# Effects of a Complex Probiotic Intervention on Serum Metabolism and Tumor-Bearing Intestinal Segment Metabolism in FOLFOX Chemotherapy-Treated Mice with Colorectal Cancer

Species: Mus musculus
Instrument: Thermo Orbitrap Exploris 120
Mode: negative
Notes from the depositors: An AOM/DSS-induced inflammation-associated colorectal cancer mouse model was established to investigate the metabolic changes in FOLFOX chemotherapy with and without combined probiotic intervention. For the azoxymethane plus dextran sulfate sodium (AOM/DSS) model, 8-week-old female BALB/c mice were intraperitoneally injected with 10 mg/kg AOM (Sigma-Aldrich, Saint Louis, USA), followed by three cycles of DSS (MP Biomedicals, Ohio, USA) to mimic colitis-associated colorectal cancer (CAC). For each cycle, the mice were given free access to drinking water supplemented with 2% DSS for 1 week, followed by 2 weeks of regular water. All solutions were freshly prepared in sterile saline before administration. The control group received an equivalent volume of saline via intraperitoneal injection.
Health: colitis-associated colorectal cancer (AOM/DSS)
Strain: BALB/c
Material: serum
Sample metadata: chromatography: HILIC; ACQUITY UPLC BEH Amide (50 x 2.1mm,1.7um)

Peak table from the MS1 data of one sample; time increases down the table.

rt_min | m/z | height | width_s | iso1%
0.48 | 243.043 | 1.7e6 | 4 | -
0.48 | 836.477 | 1.7e6 | 5 | 47
0.48 | 455.315 | 1.6e6 | 3 | 40
0.48 | 180.826 | 1.5e6 | 3 | -
0.48 | 184.822 | 1.5e6 | 3 | -
0.48 | 160.842 | 1.4e6 | 3 | -
0.48 | 987.639 | 1.2e6 | 4 | 63
0.48 | 273.974 | 1.2e6 | 5 | -
0.48 | 407.315 | 1.2e6 | 3 | -
0.48 | 178.843 | 1.2e6 | 4 | -
0.48 | 271.976 | 1.1e6 | 5 | -
0.48 | 180.841 | 1.1e6 | 5 | -
0.48 | 711.538 | 1.0e6 | 3 | 43
0.48 | 959.609 | 9.9e5 | 4 | 62
0.48 | 198.798 | 9.3e5 | 3 | -
0.48 | 142.917 | 8.0e5 | 3 | -
0.48 | 284.053 | 7.2e5 | 3 | -
0.48 | 890.506 | 7.1e5 | 6 | 38
0.48 | 697.523 | 7.1e5 | 3 | -
0.48 | 200.796 | 6.1e5 | 3 | -
0.48 | 162.840 | 6.0e5 | 3 | -
0.48 | 233.931 | 5.9e5 | 3 | -
0.48 | 860.479 | 5.4e5 | 4 | 44
0.48 | 196.800 | 4.9e5 | 3 | -
0.48 | 433.140 | 4.0e5 | 3 | -
0.48 | 1011.639 | 3.9e5 | 5 | -
0.48 | 431.142 | 3.8e5 | 3 | -
0.48 | 695.508 | 3.6e5 | 3 | -
0.48 | 235.929 | 3.5e5 | 3 | -
0.48 | 231.933 | 3.4e5 | 3 | -
0.48 | 243.964 | 3.4e5 | 3 | -
0.48 | 894.587 | 3.3e5 | 4 | -
0.48 | 163.896 | 3.1e5 | 3 | -
0.49 | 156.990 | 6.7e5 | 9 | -
0.49 | 154.947 | 4.4e5 | 28 | -
0.49 | 197.042 | 4.2e5 | 4 | -
0.49 | 163.112 | 4.0e5 | 3 | -
0.49 | 900.631 | 3.9e5 | 4 | -
0.49 | 863.482 | 3.3e5 | 4 | -
0.49 | 248.092 | 2.9e5 | 3 | -
